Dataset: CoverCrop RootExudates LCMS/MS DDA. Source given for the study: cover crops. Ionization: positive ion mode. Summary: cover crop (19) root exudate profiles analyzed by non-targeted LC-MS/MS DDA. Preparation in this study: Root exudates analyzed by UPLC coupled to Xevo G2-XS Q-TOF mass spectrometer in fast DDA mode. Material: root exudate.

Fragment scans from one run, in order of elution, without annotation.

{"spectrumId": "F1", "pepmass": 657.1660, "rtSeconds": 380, "peakList": [[639.2854,95],[639.1673,105],[592.4749,145],[566.9113,117],[541.1717,129],[509.1668,130],[484.2515,112],[451.1266,207],[435.1820,115],[433.1130,1000],[315.6792,100],[312.2274,127],[265.1122,566],[265.1021,233],[251.1058,132],[251.0901,97],[225.1594,137],[207.0671,480],[149.0243,272],[112.1147,207]]}

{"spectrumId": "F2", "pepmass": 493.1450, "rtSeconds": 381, "peakList": [[269.1044,16],[266.1115,105],[265.1077,1000],[229.0683,104],[208.0703,12],[207.0652,195],[189.0567,33],[149.0238,41]]}

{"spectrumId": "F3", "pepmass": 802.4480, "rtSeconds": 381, "peakList": [[802.5644,9],[802.5322,17],[802.4523,1000],[802.3623,7],[802.3232,17]]}

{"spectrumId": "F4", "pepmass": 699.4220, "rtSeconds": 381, "peakList": [[699.4229,741],[689.4805,16],[647.0108,13],[622.4526,14],[600.3182,11],[532.7147,11],[526.0347,11],[513.1340,12],[510.3164,10],[487.1535,10],[387.1851,12],[380.1959,13],[370.2013,113],[369.1946,1000],[369.1517,14],[351.2080,10],[324.2533,10],[265.1067,18],[207.0652,19],[168.1482,10],[126.1282,13],[112.1101,24]]}

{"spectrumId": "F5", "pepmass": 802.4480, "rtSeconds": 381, "peakList": [[802.4536,1000],[243.0967,7]]}

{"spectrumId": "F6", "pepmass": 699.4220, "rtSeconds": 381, "peakList": [[683.3511,64],[682.4433,55],[682.3986,39],[682.3611,45],[682.3352,47],[681.2875,58],[664.2822,48],[639.3842,74],[634.8137,59],[630.0417,69],[625.9359,84],[600.3200,104],[589.5977,45],[568.4285,66],[507.3909,40],[476.3159,42],[466.7687,75],[370.2118,74],[369.1982,1000],[224.1696,49],[203.0459,42],[116.0750,47]]}

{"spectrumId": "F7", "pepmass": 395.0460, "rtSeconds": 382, "peakList": [[377.2265,30],[351.1769,56],[324.2730,42],[313.1879,29],[296.1410,29],[284.1527,34],[279.0554,26],[229.0497,194],[213.1078,33],[208.0708,64],[207.0653,569],[185.0584,49],[171.0986,26],[171.0057,341],[150.0233,33],[149.0238,1000],[127.0202,36],[121.0311,26],[120.0961,25],[114.0951,34],[112.1123,100],[100.1140,30]]}

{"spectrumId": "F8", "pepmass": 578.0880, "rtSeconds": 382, "peakList": [[559.0552,34],[507.3123,16],[429.0501,16],[413.0388,13],[412.0405,104],[411.0384,729],[356.0899,33],[356.0739,10],[355.0821,247],[354.0082,10],[353.9956,14],[352.9959,122],[297.0409,46],[226.0389,23],[208.0692,80],[207.0656,1000],[150.0276,32],[149.0234,604],[121.0259,18],[112.1100,13]]}

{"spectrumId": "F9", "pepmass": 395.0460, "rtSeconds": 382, "peakList": [[323.2891,25],[323.2701,92],[318.2031,41],[314.2013,34],[313.1967,49],[313.1860,68],[296.1390,34],[279.0506,27],[230.0497,39],[229.0491,289],[210.1474,36],[208.0683,41],[207.0667,442],[185.0607,43],[172.0117,25],[171.0158,61],[171.0048,243],[150.0250,46],[149.0245,1000],[127.0153,38],[121.0353,26],[112.1115,165]]}

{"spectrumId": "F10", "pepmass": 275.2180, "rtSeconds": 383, "peakList": [[194.1730,43],[193.1702,593],[176.0350,94],[158.0299,17],[158.0213,10],[112.0931,32],[111.0920,1000],[96.0683,28]]}

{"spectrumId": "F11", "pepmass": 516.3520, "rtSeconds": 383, "peakList": [[499.2826,59],[295.2230,47],[242.2135,54],[219.1656,45],[205.1509,98],[205.1409,103],[191.1275,50],[175.1324,65],[161.1191,394],[148.1042,49],[147.1020,1000],[133.0874,181],[117.0904,75],[114.0898,44],[112.1120,146],[112.0466,44],[103.0756,764],[101.0632,148],[101.0577,122],[89.0615,574],[59.0515,64],[59.0472,94]]}

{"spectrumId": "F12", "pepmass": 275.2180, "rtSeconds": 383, "peakList": [[194.1831,12],[194.1747,40],[193.1704,575],[176.0346,181],[158.0337,23],[158.0215,20],[112.0957,32],[111.0918,1000]]}

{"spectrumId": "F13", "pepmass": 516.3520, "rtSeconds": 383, "peakList": [[516.3455,331],[499.3306,85],[498.3133,77],[219.1571,74],[205.1481,199],[191.1288,75],[161.1181,258],[148.1051,74],[147.1095,175],[147.1015,904],[135.0820,90],[133.0951,63],[133.0845,208],[117.0899,58],[115.0770,82],[112.1135,119],[103.0759,1000],[101.0613,159],[89.0614,597],[87.0470,57],[59.0505,106],[59.0464,116]]}

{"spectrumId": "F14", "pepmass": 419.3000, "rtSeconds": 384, "peakList": [[338.2520,165],[337.2500,1000],[320.2390,145],[319.2385,842],[301.2292,57],[255.1688,47],[237.1606,419],[219.1498,204],[114.0928,78],[112.1116,84]]}

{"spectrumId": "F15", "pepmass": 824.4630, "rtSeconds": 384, "peakList": [[824.8984,6],[824.6588,7],[824.6260,27],[824.5712,7],[824.5320,9],[824.4656,1000],[824.3817,7],[824.3130,5]]}

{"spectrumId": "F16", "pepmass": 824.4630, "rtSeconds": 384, "peakList": [[824.4652,1000],[784.1362,7],[605.2177,5]]}

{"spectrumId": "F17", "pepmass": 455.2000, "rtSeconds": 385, "peakList": [[371.1895,90],[371.1780,44],[353.1694,45],[285.1151,49],[273.1524,47],[268.1280,76],[267.1204,1000],[245.1388,141],[245.1087,48],[215.0551,56],[212.0987,57],[211.0945,902],[179.1087,204],[171.1032,147],[167.0785,65],[153.0560,43],[149.0262,78],[146.0632,66],[127.0759,50],[125.1049,61],[123.0825,108],[112.1121,142]]}

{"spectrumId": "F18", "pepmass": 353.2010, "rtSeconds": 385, "peakList": [[335.2143,258],[306.1799,175],[272.1575,182],[271.1552,296],[259.0994,190],[254.0994,178],[241.1378,209],[222.1757,196],[216.1115,217],[198.0963,190],[189.0988,202],[184.1139,187],[175.0763,260],[160.0835,200],[140.1454,196],[139.0837,205],[128.0651,175],[112.1124,1000],[111.0938,230],[98.0971,342],[93.0702,175],[81.0670,174]]}

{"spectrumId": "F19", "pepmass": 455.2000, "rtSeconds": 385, "peakList": [[371.2022,107],[371.1823,247],[353.1728,122],[285.1138,105],[273.1537,173],[268.1219,90],[267.1230,838],[245.1415,128],[243.1078,123],[215.0547,87],[211.1053,180],[211.0929,1000],[179.1084,440],[171.1043,91],[167.0750,110],[153.0561,136],[149.0322,110],[146.0598,95],[127.0773,141],[123.0824,330],[114.0967,123],[112.1125,181]]}

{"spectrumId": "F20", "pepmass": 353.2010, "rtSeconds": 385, "peakList": [[290.1686,206],[272.1733,303],[271.1438,405],[271.1059,251],[254.1239,168],[238.1108,181],[207.1155,191],[205.1317,171],[189.1347,311],[189.0981,191],[177.1316,251],[177.0913,165],[137.0688,187],[135.1210,222],[135.0434,181],[125.0728,156],[121.1116,162],[112.1135,1000],[112.0433,162],[109.1056,156],[100.1159,251],[91.0613,181]]}

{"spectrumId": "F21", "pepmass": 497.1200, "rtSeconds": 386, "peakList": [[398.2184,17],[291.0867,15],[287.0922,70],[282.2803,14],[273.0728,52],[266.1129,53],[265.1072,741],[252.1045,28],[252.0930,53],[251.0912,1000],[247.0717,16],[247.0604,17],[233.0404,15],[207.0672,236],[193.0493,91],[190.0593,14],[189.0538,45],[161.0615,20],[150.0276,20],[149.0226,570],[114.0912,18],[112.1133,37]]}

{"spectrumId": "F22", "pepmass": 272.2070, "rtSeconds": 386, "peakList": [[216.1797,39],[191.1546,1000],[164.1527,55],[164.1437,234],[161.1210,144],[109.0766,270],[82.0662,148]]}

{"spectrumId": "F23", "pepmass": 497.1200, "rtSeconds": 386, "peakList": [[349.1340,13],[291.0819,16],[288.0970,14],[287.0902,45],[273.0754,60],[266.1239,16],[266.1106,65],[265.1077,645],[252.0953,97],[251.0921,1000],[247.0585,48],[233.0391,16],[219.1873,13],[207.0664,207],[193.0509,59],[189.0558,85],[161.0614,16],[150.0261,28],[149.0238,612],[114.0907,16],[112.1128,28],[100.1113,12]]}

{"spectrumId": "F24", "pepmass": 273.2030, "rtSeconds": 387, "peakList": [[192.1608,82],[192.1483,15],[191.1549,1000],[175.1180,10],[165.1568,10],[165.1490,28],[164.1434,244],[109.0826,128],[109.0748,193],[82.0665,186]]}

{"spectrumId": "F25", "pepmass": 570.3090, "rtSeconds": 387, "peakList": [[570.3066,1000],[552.4412,101],[443.4921,112],[416.2946,66],[414.1344,111],[413.1251,492],[375.2088,67],[355.0854,73],[232.1299,174],[210.1385,85],[210.1181,192],[207.0660,107],[188.1111,70],[177.1147,149],[166.0905,144],[144.0812,83],[144.0735,124],[133.0878,220],[112.1131,212],[89.0581,121]]}

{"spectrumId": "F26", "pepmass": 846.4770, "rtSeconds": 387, "peakList": [[846.4796,1000],[831.4516,5],[829.4401,7],[688.0345,6],[611.3232,6],[374.2030,5]]}

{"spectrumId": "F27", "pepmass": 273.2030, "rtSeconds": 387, "peakList": [[246.2289,16],[237.1725,15],[192.1614,74],[192.0627,40],[191.1561,1000],[185.1318,15],[176.1457,13],[174.1264,12],[174.0990,18],[165.1452,14],[164.1518,64],[164.1435,199],[146.0694,23],[145.1048,14],[135.1225,12],[121.0986,13],[115.0613,12],[110.0824,17],[109.0768,358],[107.0739,17],[82.0698,74],[82.0649,149]]}

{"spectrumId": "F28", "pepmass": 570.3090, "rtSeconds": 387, "peakList": [[570.3069,1000],[559.8156,111],[553.4025,92],[553.3728,78],[552.3779,103],[534.3485,131],[460.2564,80],[443.2637,98],[413.1278,194],[413.1107,136],[297.0430,96],[267.1244,81],[232.1459,96],[228.1704,99],[207.0628,75],[188.1028,121],[166.0883,95],[144.0743,163],[133.0867,106],[114.0940,80],[112.1119,377],[100.1124,104]]}

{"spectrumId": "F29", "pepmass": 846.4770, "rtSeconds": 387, "peakList": [[846.4795,1000],[844.5923,17],[829.5120,9],[828.5065,15],[824.3796,15],[802.4479,10],[802.3577,11],[792.5152,11],[775.3661,11],[751.7001,9],[732.8346,12],[711.2678,10],[659.6882,16],[622.8146,12],[600.1133,14],[590.2495,9],[579.4589,9],[546.5852,10],[536.2308,10],[272.1589,11],[221.1255,16],[158.1227,8]]}

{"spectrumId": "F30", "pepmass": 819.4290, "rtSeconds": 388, "peakList": [[819.4325,160],[802.4379,13],[802.4086,13],[801.4183,21],[705.3678,15],[704.3688,62],[553.2491,244],[552.2464,1000],[438.1867,57],[437.1833,240],[413.2468,15],[407.1910,17],[389.1838,15],[274.1226,62],[116.0716,13]]}

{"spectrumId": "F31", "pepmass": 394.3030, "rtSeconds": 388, "peakList": [[394.3009,43],[377.3291,30],[353.2406,19],[351.2587,27],[349.2041,18],[334.2583,33],[331.2041,20],[313.2564,128],[312.2548,763],[295.2579,48],[295.2441,56],[294.2449,1000],[289.1043,21],[276.2376,121],[276.2260,45],[275.2104,27],[235.1810,20],[206.1620,20],[149.0222,32],[138.1322,31],[114.0886,18],[112.1111,80]]}

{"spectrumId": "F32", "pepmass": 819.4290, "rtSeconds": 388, "peakList": [[819.4284,163],[802.4058,27],[801.4261,29],[705.3726,22],[704.3666,49],[687.3453,12],[553.2490,260],[552.2460,1000],[438.1884,41],[437.1826,283],[413.2552,12],[407.1941,18],[390.1692,13],[389.1809,22],[274.1196,53],[146.0603,17],[116.0734,21]]}

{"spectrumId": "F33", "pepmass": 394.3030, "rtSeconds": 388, "peakList": [[335.1885,55],[327.2322,52],[313.2674,72],[313.2536,62],[313.1985,51],[312.2558,1000],[312.2111,64],[295.2475,377],[295.1820,50],[294.2436,956],[294.1967,51],[284.1801,49],[276.2343,81],[272.2173,78],[259.1304,45],[222.1581,50],[207.0763,53],[182.1923,128],[157.1006,49],[149.0272,62],[128.0773,52],[112.1134,181]]}

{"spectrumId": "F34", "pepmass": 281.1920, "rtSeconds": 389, "peakList": [[201.1486,10],[199.1202,12],[183.1208,54],[182.1183,499],[181.1378,12],[172.1145,15],[162.0997,12],[101.0449,24],[100.0397,1000],[95.0590,10],[83.0891,53],[83.0835,27],[82.0291,20],[72.0495,21],[72.0446,42]]}

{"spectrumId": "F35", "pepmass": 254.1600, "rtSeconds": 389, "peakList": [[252.1817,43],[240.1664,45],[239.1678,303],[238.1608,249],[226.1603,67],[225.1521,615],[224.1443,1000],[212.1366,57],[211.1498,85],[211.1340,352],[210.1291,550],[209.1258,60],[197.1261,59],[196.1107,117],[184.1129,43],[173.1139,47],[105.0357,41]]}

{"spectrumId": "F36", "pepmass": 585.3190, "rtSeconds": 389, "peakList": [[585.3165,1000],[557.1401,133],[476.6866,150],[282.2473,157],[254.2115,261],[254.1407,130],[232.1334,136],[188.1031,447],[177.1158,382],[166.0912,520],[149.0236,142],[144.0773,557],[133.0851,282],[89.0662,141]]}

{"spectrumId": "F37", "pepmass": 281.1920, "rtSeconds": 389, "peakList": [[240.0892,14],[209.0927,23],[200.1481,27],[199.1232,19],[196.1119,23],[183.1285,22],[183.1198,32],[182.1185,650],[181.1300,31],[181.0994,13],[172.1127,15],[157.0978,15],[136.0580,21],[136.0485,14],[110.0752,19],[101.0438,13],[100.0400,1000],[99.0557,26],[83.0906,48],[83.0845,51],[72.0439,34],[55.0525,16]]}

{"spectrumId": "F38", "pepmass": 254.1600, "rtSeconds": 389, "peakList": [[240.1678,65],[239.1657,418],[238.1588,177],[226.1636,62],[226.1524,59],[225.1522,599],[224.1451,1000],[211.1449,94],[211.1325,137],[210.1421,88],[210.1287,462],[198.1310,40],[197.1217,39],[196.1098,67],[184.1152,48],[135.1125,46]]}

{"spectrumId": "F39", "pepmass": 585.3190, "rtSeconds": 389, "peakList": [[576.3239,282],[558.8498,463],[514.8019,310],[210.1114,401],[188.1040,717],[177.1136,816],[166.0918,1000],[144.0756,693],[133.0828,493],[112.1132,508],[89.0648,295]]}

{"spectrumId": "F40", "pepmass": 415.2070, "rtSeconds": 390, "peakList": [[308.1639,23],[228.1373,24],[227.1293,141],[172.1037,30],[171.1026,405],[153.0987,33],[153.0896,35],[143.1073,33],[135.0878,31],[135.0798,78],[126.0995,66],[125.0966,1000],[112.1148,36],[111.0835,28],[107.0872,209],[98.1055,28],[97.1023,653],[93.0692,24],[83.0852,82],[81.0714,35],[79.0555,50],[69.0348,22]]}

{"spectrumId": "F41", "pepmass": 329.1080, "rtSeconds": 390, "peakList": [[312.2368,284],[311.0940,267],[292.2380,318],[289.2026,262],[289.1863,1000],[288.1920,267],[271.1451,410],[258.1936,287],[248.2030,595],[248.1655,487],[247.1858,453],[247.1500,482],[247.0818,487],[230.1153,380],[229.0968,328],[209.0934,298],[202.0856,466],[157.1078,364],[151.0445,272],[151.0251,287],[129.0702,323],[111.0826,318]]}

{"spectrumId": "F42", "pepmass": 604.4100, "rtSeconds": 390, "peakList": [[587.4196,59],[506.2357,73],[307.2129,62],[263.1933,130],[249.1690,156],[205.1531,180],[205.1434,176],[192.1296,66],[191.1299,221],[177.1131,116],[161.1261,172],[161.1157,276],[147.1017,1000],[145.0863,69],[133.0871,515],[117.0920,111],[112.1129,199],[103.0765,804],[101.0670,95],[101.0608,411],[89.0609,604],[59.0521,103]]}

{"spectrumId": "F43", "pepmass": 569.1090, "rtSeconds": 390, "peakList": [[527.7547,36],[454.1266,59],[453.1155,397],[430.7028,28],[413.1264,215],[403.1736,36],[403.0998,60],[393.1893,44],[386.9075,56],[370.2904,38],[363.0649,45],[265.1288,27],[230.0508,48],[229.0491,1000],[208.0694,36],[207.0742,64],[207.0645,194],[171.0043,55],[149.0289,53],[149.0215,56],[142.0947,27],[112.1150,52]]}

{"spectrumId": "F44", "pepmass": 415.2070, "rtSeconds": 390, "peakList": [[415.2130,34],[334.2016,16],[333.1530,17],[227.1304,78],[172.1042,25],[171.1020,393],[153.0928,42],[143.1081,16],[135.0820,70],[135.0762,28],[126.1000,40],[125.0965,1000],[112.1113,38],[111.0817,23],[107.0862,149],[98.1053,29],[97.1019,579],[93.0685,26],[83.0863,126],[81.0734,20],[79.0509,21],[67.0568,27]]}

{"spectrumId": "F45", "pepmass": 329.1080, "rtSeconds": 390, "peakList": [[313.1444,58],[312.2155,65],[301.1114,62],[299.1840,65],[298.2252,63],[297.0454,65],[289.1888,1000],[289.1590,70],[286.2296,59],[284.1625,61],[273.1465,82],[248.2019,70],[248.1656,138],[248.1335,88],[247.1850,65],[247.1759,70],[209.1413,65],[209.0754,75],[201.1441,79],[121.9817,107],[121.0318,65],[94.0708,108]]}

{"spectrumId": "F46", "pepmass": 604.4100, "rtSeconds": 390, "peakList": [[604.4135,353],[587.4105,69],[345.2098,51],[307.2175,63],[249.1721,75],[219.1627,52],[205.1445,198],[205.1365,74],[191.1357,93],[191.1273,142],[161.1194,305],[147.1026,1000],[145.1254,53],[145.0867,71],[133.0870,551],[117.0901,84],[112.1124,69],[103.0772,540],[101.0618,153],[101.0565,63],[89.0614,418],[59.0526,64]]}

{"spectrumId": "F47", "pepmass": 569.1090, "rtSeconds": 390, "peakList": [[552.3793,130],[552.3047,157],[519.9883,102],[453.1291,218],[453.1115,390],[439.2688,104],[421.2158,89],[413.1413,111],[413.1223,247],[403.1178,84],[392.2163,90],[355.1752,91],[355.0840,134],[265.1070,106],[229.0592,314],[229.0482,1000],[207.0750,145],[207.0642,223],[189.0601,148],[149.0267,101],[114.0915,83],[112.1104,128]]}

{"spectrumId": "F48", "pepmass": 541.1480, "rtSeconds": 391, "peakList": [[317.1015,53],[296.1233,23],[295.1187,306],[277.0706,90],[266.1117,111],[265.1081,1000],[207.0665,237],[189.0558,47],[149.0239,295]]}

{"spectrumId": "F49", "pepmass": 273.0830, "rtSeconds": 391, "peakList": [[255.1019,366],[241.0908,237],[213.0941,470],[212.0860,238],[205.0493,188],[195.0812,229],[185.0979,452],[171.0827,273],[161.0618,1000],[157.0650,333],[145.0653,297],[144.0577,208],[143.0847,178],[142.0777,379],[141.0714,201],[135.0798,226],[129.0744,245],[129.0681,261],[128.0635,476],[117.0716,184],[115.0572,362],[113.0214,272]]}

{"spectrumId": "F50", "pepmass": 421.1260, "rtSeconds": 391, "peakList": [[340.2444,42],[340.2180,34],[340.2046,54],[339.2071,209],[335.1159,65],[278.0774,41],[277.0718,550],[257.1301,192],[248.1002,33],[247.0973,211],[207.0672,435],[197.1127,36],[191.0782,44],[191.0701,58],[190.0605,43],[189.0558,515],[157.0529,51],[149.0243,1000],[133.0319,68],[127.0383,46],[126.1292,250],[112.1134,174]]}

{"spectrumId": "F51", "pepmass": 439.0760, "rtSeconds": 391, "peakList": [[422.2895,148],[367.3019,137],[358.1935,119],[280.2386,116],[266.1103,167],[265.1185,302],[265.1048,478],[252.0989,131],[251.0935,442],[215.0352,134],[207.0720,390],[207.0634,620],[205.1301,136],[193.0515,267],[189.0612,137],[149.0303,311],[149.0218,347],[145.1022,136],[135.0834,137],[114.0900,126],[112.1123,1000],[100.1105,109]]}

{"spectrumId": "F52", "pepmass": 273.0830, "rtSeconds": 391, "peakList": [[255.1012,642],[213.1002,267],[213.0915,725],[205.0516,309],[185.0959,546],[171.0785,322],[162.0656,303],[161.0605,1000],[159.0805,271],[157.0668,395],[145.0665,275],[144.0588,438],[143.0841,422],[142.0778,511],[141.0710,246],[135.0832,394],[129.0704,917],[128.0619,539],[127.0537,265],[121.0724,292],[113.0271,443],[91.0543,245]]}

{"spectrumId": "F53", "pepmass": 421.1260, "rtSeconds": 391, "peakList": [[340.2542,50],[339.2211,114],[339.2069,425],[335.1028,48],[322.2432,60],[278.0710,36],[277.0733,533],[257.1309,323],[247.0964,280],[240.1063,50],[239.1286,47],[212.1073,54],[207.0664,591],[191.0731,81],[190.0550,37],[189.0563,624],[157.0503,60],[150.0304,48],[149.0233,1000],[133.0290,100],[126.1282,142],[112.1139,216]]}

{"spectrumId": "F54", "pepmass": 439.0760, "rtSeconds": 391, "peakList": [[422.3244,139],[357.2139,164],[340.1303,124],[312.2769,134],[277.1696,127],[266.1122,155],[265.1060,636],[251.0925,230],[241.1331,130],[229.0567,182],[228.1609,113],[208.0674,148],[207.0743,308],[207.0669,890],[193.0482,204],[149.0332,153],[149.0242,445],[135.0810,124],[131.1214,113],[114.0912,148],[112.1122,1000],[104.1142,124]]}

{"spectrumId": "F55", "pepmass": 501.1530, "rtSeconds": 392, "peakList": [[360.2771,16],[341.2192,21],[296.1256,22],[296.1152,19],[295.1190,238],[265.1129,21],[251.0941,56],[233.0792,52],[208.0716,28],[207.0711,91],[207.0617,100],[194.0569,28],[193.0501,266],[189.0636,30],[189.0537,122],[161.0603,87],[150.0269,36],[149.0241,1000],[143.0518,21],[114.0899,24],[112.1134,44],[89.0604,56]]}

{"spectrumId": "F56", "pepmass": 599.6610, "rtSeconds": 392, "peakList": [[599.6621,1000],[582.2690,196],[568.0721,143],[546.6491,127],[407.2011,135],[265.1111,198],[232.1325,280],[188.1079,452],[188.1003,175],[177.1205,259],[144.0789,339],[144.0720,176],[133.0862,258],[112.1155,803]]}

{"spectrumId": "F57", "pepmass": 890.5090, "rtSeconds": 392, "peakList": [[890.5051,1000],[720.7320,6],[719.8874,5],[676.2565,5],[599.8599,6],[587.2612,5],[541.1672,6],[461.1674,7],[461.1487,20],[453.1334,8],[453.1171,18]]}

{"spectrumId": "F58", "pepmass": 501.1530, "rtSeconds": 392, "peakList": [[422.2740,21],[296.1235,33],[295.1282,146],[295.1166,216],[268.2062,22],[251.0927,45],[233.0811,52],[208.0719,26],[207.0667,185],[194.0618,22],[193.0498,370],[190.0622,27],[189.0546,150],[161.0602,119],[150.0311,68],[149.0237,1000],[143.0483,21],[121.0338,23],[114.0923,24],[112.1181,21],[112.1110,29],[89.0629,79]]}

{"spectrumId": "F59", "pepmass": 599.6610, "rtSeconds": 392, "peakList": [[599.6585,723],[582.3049,221],[502.3261,195],[285.1559,148],[246.1817,130],[207.0722,185],[166.0899,125],[144.0771,1000],[133.0843,412],[112.1200,187],[112.1113,490],[102.0687,148],[89.0692,205],[89.0596,167]]}

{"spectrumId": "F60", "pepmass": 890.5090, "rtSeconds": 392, "peakList": [[890.5071,1000],[885.1448,9],[882.8881,8],[881.9296,7],[862.0189,8],[836.2241,6],[834.2495,7],[815.2211,8],[784.4742,9],[761.3726,7],[643.3681,7],[577.6906,7],[540.4153,7],[509.2269,11],[475.2166,9],[461.1404,68],[459.1451,9],[453.1223,45],[447.3138,8],[329.1879,8],[266.1618,8],[188.1066,7]]}

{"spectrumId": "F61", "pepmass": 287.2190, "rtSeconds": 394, "peakList": [[272.0714,29],[271.0642,12],[206.1741,75],[205.1705,828],[124.0953,44],[123.0923,1000]]}

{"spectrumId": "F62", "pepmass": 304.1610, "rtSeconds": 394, "peakList": [[276.1917,14],[223.1148,17],[222.1125,264],[221.1079,40],[197.0734,96],[177.0891,32],[165.0923,36],[161.0985,22],[160.0915,18],[159.0818,407],[155.0344,38],[155.0267,85],[144.0586,15],[142.1228,28],[141.0716,15],[140.1072,25],[136.0852,21],[135.0821,1000],[131.0860,16],[107.0580,13],[107.0479,45],[100.0793,37]]}

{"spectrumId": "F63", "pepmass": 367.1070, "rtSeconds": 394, "peakList": [[326.1730,202],[286.1875,119],[285.2012,135],[285.1562,156],[282.1063,113],[281.1225,138],[281.1002,1000],[247.0977,104],[197.1142,77],[195.0831,68],[195.0624,929],[182.1947,344],[167.1148,71],[161.0605,181],[153.1334,78],[143.0489,99],[135.0812,402],[117.0712,130],[115.0546,105],[112.1132,585],[100.1175,101],[100.1124,134]]}
